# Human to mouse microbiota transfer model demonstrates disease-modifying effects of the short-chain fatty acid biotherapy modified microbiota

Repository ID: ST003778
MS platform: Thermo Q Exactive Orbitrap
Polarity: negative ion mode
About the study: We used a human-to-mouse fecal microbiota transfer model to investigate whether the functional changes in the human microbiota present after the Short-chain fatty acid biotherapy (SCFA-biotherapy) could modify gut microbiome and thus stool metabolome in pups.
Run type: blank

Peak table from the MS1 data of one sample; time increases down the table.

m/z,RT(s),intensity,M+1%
338.860,1300,1.5e5,-
483.801,1300,4.4e4,-
346.877,1301,9.3e4,-
340.872,1301,4.3e4,-
90.981,1301,4.0e4,-
310.852,1301,3.2e4,-
158.976,1302,8.4e4,-
353.834,1302,5.6e4,-
256.911,1302,4.4e4,-
94.964,1303,1.2e5,-
136.892,1303,1.2e5,-
313.861,1303,7.8e4,-
377.836,1303,7.1e4,-
245.901,1303,5.6e4,-
530.766,1303,4.9e4,-
656.724,1303,3.4e4,-
486.810,1303,3.2e4,-
294.877,1304,1.4e5,26
444.798,1304,6.6e4,-
196.903,1304,5.4e4,-
274.881,1304,5.1e4,-
132.984,1304,4.9e4,-
135.895,1304,4.0e4,-
561.756,1304,3.9e4,-
118.927,1304,5.6e4,-
521.779,1304,3.7e4,-
438.806,1305,5.6e4,-
592.741,1305,3.5e4,-
593.744,1305,3.3e4,-
553.768,1306,4.1e4,-
509.773,1306,3.9e4,-
90.965,1306,3.2e4,-
214.934,1307,7.0e4,-
533.774,1307,4.0e4,-
394.824,1308,4.6e4,-
343.838,1308,4.3e4,-
369.850,1308,4.1e4,-
449.803,1308,3.7e4,-
456.791,1308,3.3e4,-
363.834,1309,4.9e4,-
138.914,1309,4.7e4,-
477.785,1309,4.4e4,-
469.797,1310,4.8e4,-
442.825,1310,4.0e4,-
441.815,1311,7.3e4,-
536.782,1311,3.4e4,-
472.805,1312,4.4e4,-
380.820,1312,4.1e4,-
309.879,1312,3.4e4,-
435.798,1312,3.4e4,-
202.919,1313,1.4e5,-
525.785,1313,3.6e4,-
299.857,1313,3.4e4,-
280.906,1314,1.4e5,-
512.782,1314,4.4e4,-
404.807,1314,3.9e4,-
459.800,1314,3.8e4,-
636.728,1314,3.7e4,-
453.825,1315,4.9e4,-
314.857,1315,3.2e4,-
378.831,1316,3.9e4,-
368.851,1317,3.6e4,-
664.712,1317,3.4e4,-
502.786,1318,3.7e4,-
413.808,1318,3.2e4,-
297.886,1319,1.3e5,-
445.796,1319,3.4e4,-
583.748,1320,3.5e4,-
416.816,1321,4.6e4,-
532.773,1321,3.8e4,-
293.865,1322,6.3e4,-
500.786,1322,4.8e4,-
260.881,1323,6.6e4,-
518.771,1323,3.8e4,-
397.833,1324,7.6e4,-
429.822,1324,4.2e4,-
94.992,1324,4.1e4,-
338.836,1324,3.8e4,-
498.777,1324,3.6e4,-
614.739,1324,3.4e4,-
90.965,1325,3.8e4,-
231.914,1325,3.2e4,-
96.985,1327,3.5e4,-
544.770,1327,3.4e4,-
174.941,1330,4.2e4,-
489.304,1332,4.7e4,-
153.112,1335,1.6e5,-
488.309,1337,4.5e4,-
389.846,1338,3.9e4,-
383.853,1338,3.4e4,-
538.755,1339,4.1e4,-
612.730,1340,3.6e4,-
580.743,1343,3.2e4,-
281.872,1344,3.5e4,-
90.965,1344,3.3e4,-
487.306,1346,1.3e5,-
94.993,1346,4.7e4,-
449.803,1346,3.4e4,-
472.804,1347,3.7e4,-
600.733,1348,3.4e4,-
439.816,1349,3.8e4,-
416.816,1351,3.7e4,-
417.810,1351,3.3e4,-
94.992,1354,4.2e4,-
90.981,1356,4.6e4,-
90.961,1356,3.5e4,-
541.762,1356,3.4e4,-
232.925,1357,4.9e4,-
472.805,1357,3.7e4,-
435.798,1359,3.8e4,-
90.965,1359,3.4e4,-
94.993,1360,5.6e4,-
553.768,1360,3.3e4,-
334.853,1363,3.7e4,-
551.759,1364,3.3e4,-
487.782,1364,3.2e4,-
314.857,1365,3.4e4,-
504.793,1366,3.2e4,-
373.830,1367,4.2e4,-
94.993,1369,4.7e4,-
449.803,1369,3.2e4,-
90.965,1370,3.4e4,-
320.849,1372,3.4e4,-
564.764,1374,3.3e4,-
544.772,1375,3.4e4,-
442.825,1379,3.8e4,-
250.900,1380,3.2e4,-
477.784,1382,3.5e4,-
519.771,1383,3.4e4,-
536.783,1383,3.4e4,-
90.979,1384,3.6e4,-
192.920,1385,4.6e4,-
614.736,1386,3.5e4,-
418.824,1386,3.4e4,-
672.701,1386,3.2e4,-
462.806,1387,4.3e4,-
389.846,1387,3.3e4,-
382.816,1388,3.6e4,-
572.752,1388,3.4e4,-
440.817,1389,3.8e4,-
152.927,1391,5.6e4,-
404.807,1391,3.5e4,-
94.993,1392,6.3e4,-
497.779,1392,3.3e4,-
395.821,1392,3.2e4,-
90.977,1394,3.3e4,-
552.758,1401,3.4e4,-
451.813,1405,3.3e4,-
90.977,1405,3.2e4,-
156.908,1406,5.5e4,-
500.786,1408,3.4e4,-
394.824,1410,4.0e4,-
138.093,1411,3.5e4,-
90.977,1411,3.4e4,-
544.770,1416,3.5e4,-
625.734,1419,3.4e4,-
314.857,1429,3.3e4,-
472.805,1433,3.6e4,-
389.846,1433,3.3e4,-
90.965,1436,3.6e4,-
477.784,1437,3.3e4,-
90.977,1440,3.4e4,-
90.962,1440,3.3e4,-
583.748,1446,3.5e4,-
650.711,1446,3.5e4,-
437.809,1447,4.2e4,-
386.835,1447,3.3e4,-
541.762,1450,3.4e4,-
409.826,1451,4.1e4,-
399.829,1453,3.5e4,-
94.993,1455,8.1e4,-
90.979,1457,4.3e4,-
90.965,1459,3.4e4,-
90.977,1461,3.7e4,-
522.780,1461,3.4e4,-
94.993,1464,8.3e4,-
365.843,1466,4.3e4,-
348.856,1467,3.9e4,-
449.803,1470,3.5e4,-
497.779,1471,3.7e4,-
459.801,1474,3.5e4,-
320.849,1474,3.5e4,-
558.750,1474,3.5e4,-
553.768,1475,3.3e4,-
90.965,1476,3.5e4,-
402.812,1477,3.5e4,-
416.816,1480,3.3e4,-
178.062,1483,3.9e4,-
453.824,1483,3.4e4,-
472.805,1485,3.6e4,-
316.868,1486,3.4e4,-
348.360,1489,3.3e4,-
256.911,1491,3.9e4,-
376.839,1491,3.5e4,-
533.774,1495,3.5e4,-
94.993,1496,9.1e4,-
132.057,1497,4.7e4,-
90.965,1498,4.0e4,-
208.915,1499,4.9e4,-
146.036,1499,3.7e4,-
90.977,1499,3.5e4,-
348.857,1502,3.3e4,-
90.965,1503,3.2e4,-
193.073,1506,3.7e4,-
367.855,1506,3.4e4,-
120.057,1508,3.6e4,-
366.845,1509,4.3e4,-
572.750,1509,3.4e4,-
107.036,1512,4.3e4,-
424.802,1512,3.4e4,-
453.824,1512,3.4e4,-
449.803,1512,3.3e4,-
90.961,1513,3.7e4,-
130.964,1514,3.5e4,-
93.009,1515,3.8e4,-
389.845,1515,3.7e4,-
541.762,1516,3.5e4,-
396.826,1519,4.1e4,-
90.981,1523,4.3e4,-
204.981,1524,3.4e4,-
339.871,1528,3.3e4,-
386.836,1528,3.3e4,-
178.951,1530,7.7e4,-
150.959,1532,5.6e4,-
435.798,1536,3.2e4,-
120.972,1537,4.4e4,-
295.378,1537,3.2e4,-
177.041,1539,4.1e4,-
426.812,1540,3.3e4,-
291.869,1541,5.5e4,-
572.752,1541,3.3e4,-
212.418,1541,3.2e4,-
90.978,1543,3.7e4,-
250.880,1543,4.0e4,-
147.030,1547,3.5e4,-
541.762,1547,3.3e4,-
170.057,1547,3.2e4,-
339.871,1549,3.7e4,-
558.750,1549,3.6e4,-
90.977,1550,3.5e4,-
180.078,1550,3.3e4,-
561.758,1550,3.3e4,-
222.930,1552,9.7e4,-
92.976,1554,3.4e4,-
229.888,1555,3.6e4,-
238.907,1556,8.1e4,-
166.026,1557,3.5e4,-
538.755,1557,3.3e4,-
160.936,1560,4.6e4,-
90.965,1562,4.5e4,-
312.860,1562,3.7e4,-
94.993,1563,9.6e4,-
541.762,1564,3.6e4,-
402.812,1565,3.8e4,-
396.827,1566,4.9e4,-
90.981,1566,3.4e4,-
382.816,1569,5.0e4,-
343.838,1569,4.0e4,-
405.821,1570,8.3e4,-
272.864,1571,4.1e4,-
348.360,1571,3.3e4,-
611.731,1573,3.9e4,-
477.784,1573,3.8e4,-
118.966,1574,1.2e5,-
447.806,1574,5.4e4,-
186.921,1574,3.8e4,-
427.810,1575,5.1e4,-
249.884,1575,9.2e4,-
314.881,1575,7.7e4,-
394.824,1577,4.3e4,-
497.779,1577,4.3e4,-
269.880,1577,4.1e4,-
538.756,1577,3.7e4,-
389.845,1578,3.7e4,-
552.759,1578,3.3e4,-
282.870,1579,1.1e5,-
261.891,1579,6.5e4,-
339.871,1579,4.6e4,-
522.778,1579,3.3e4,-
149.963,1580,5.1e4,-
508.776,1580,5.0e4,-
592.743,1580,3.3e4,-
385.824,1581,7.5e4,-
90.961,1581,4.8e4,-
417.830,1581,3.8e4,-
435.798,1581,3.4e4,-
320.849,1581,3.3e4,-
245.404,1581,3.2e4,-
290.867,1582,3.7e4,-
253.394,1582,3.3e4,-
614.738,1583,3.6e4,-
472.804,1583,3.5e4,-
295.378,1583,3.4e4,-
231.914,1584,3.4e4,-
302.866,1585,1.5e5,-
230.911,1585,6.9e4,-
298.387,1585,3.7e4,-
561.757,1585,3.3e4,-
299.857,1586,4.5e4,-
90.977,1586,4.0e4,-
92.967,1587,3.7e4,-
199.910,1588,6.1e4,-
488.780,1588,5.2e4,52
263.888,1588,3.5e4,-
200.933,1589,6.2e4,-
416.817,1589,4.3e4,-
94.993,1590,8.2e4,-
455.794,1590,5.1e4,-
389.845,1597,4.0e4,-
550.761,1598,5.0e4,-
398.830,1598,3.4e4,-
184.938,1599,3.4e4,-
204.932,1600,7.3e4,-
317.882,1600,3.8e4,-
253.903,1600,3.5e4,-
558.749,1600,3.4e4,-
355.848,1601,1.2e5,-
211.918,1601,1.1e5,-
335.851,1602,1.6e5,-
500.787,1602,5.1e4,-
439.816,1602,4.9e4,-
511.784,1602,4.7e4,-
522.776,1604,3.4e4,-
288.901,1604,4.1e4,-
128.010,1604,3.4e4,-
400.841,1605,5.9e4,-
375.844,1606,4.4e4,-
340.872,1606,4.2e4,-
196.936,1607,1.1e5,-
494.799,1607,7.4e4,-
332.843,1607,6.5e4,-
367.855,1607,4.2e4,-
417.830,1607,3.9e4,-
316.868,1607,3.6e4,-
634.732,1607,3.6e4,-
416.817,1607,3.3e4,-
491.788,1609,5.2e4,-
435.798,1609,3.8e4,-
402.812,1610,4.2e4,-
433.827,1610,3.5e4,-
553.769,1611,4.4e4,-
308.883,1612,1.1e5,-
341.868,1612,6.7e4,-
143.916,1612,4.3e4,-
533.774,1612,4.3e4,-
483.800,1612,4.1e4,-
503.796,1612,4.0e4,-
378.830,1612,3.3e4,-
399.829,1612,3.2e4,-
350.869,1613,8.3e4,-
294.903,1613,4.8e4,-
603.743,1613,3.9e4,-
328.364,1613,3.6e4,-
133.018,1613,3.2e4,-
380.847,1614,6.4e4,-
411.838,1614,4.7e4,-
428.826,1615,1.1e5,-
352.839,1615,7.3e4,-
391.842,1615,6.6e4,-
497.779,1615,4.0e4,-
686.700,1615,3.6e4,-
256.911,1616,4.4e4,-
536.782,1616,4.1e4,-
519.772,1616,3.8e4,-
383.853,1616,3.4e4,-
90.965,1616,3.4e4,-
458.804,1617,6.0e4,-
461.811,1617,5.9e4,-
366.844,1617,4.7e4,-
544.772,1617,3.5e4,-
434.843,1618,6.2e4,-
453.824,1618,5.3e4,-
361.864,1618,5.0e4,-
245.404,1618,3.4e4,-
541.762,1619,4.3e4,-
362.855,1620,1.4e5,-
338.837,1620,3.5e4,-
333.880,1620,3.3e4,-
144.030,1621,8.3e4,-
300.894,1621,5.4e4,-
88.988,1621,3.9e4,-
142.014,1621,3.7e4,-
564.766,1621,3.4e4,-
368.871,1622,3.9e4,-
320.897,1622,3.4e4,-
145.979,1623,3.8e4,-
142.917,1625,1.6e5,-
174.909,1625,6.8e4,-
280.874,1625,4.0e4,-
155.010,1625,4.0e4,-
163.896,1625,4.0e4,-
105.019,1625,3.5e4,-
356.171,1626,1.1e5,-
130.014,1626,9.4e4,-
170.833,1626,6.1e4,-
157.025,1626,4.0e4,-
128.010,1626,3.8e4,-
126.020,1627,1.2e5,-
108.937,1627,9.9e4,-
103.004,1627,7.4e4,-
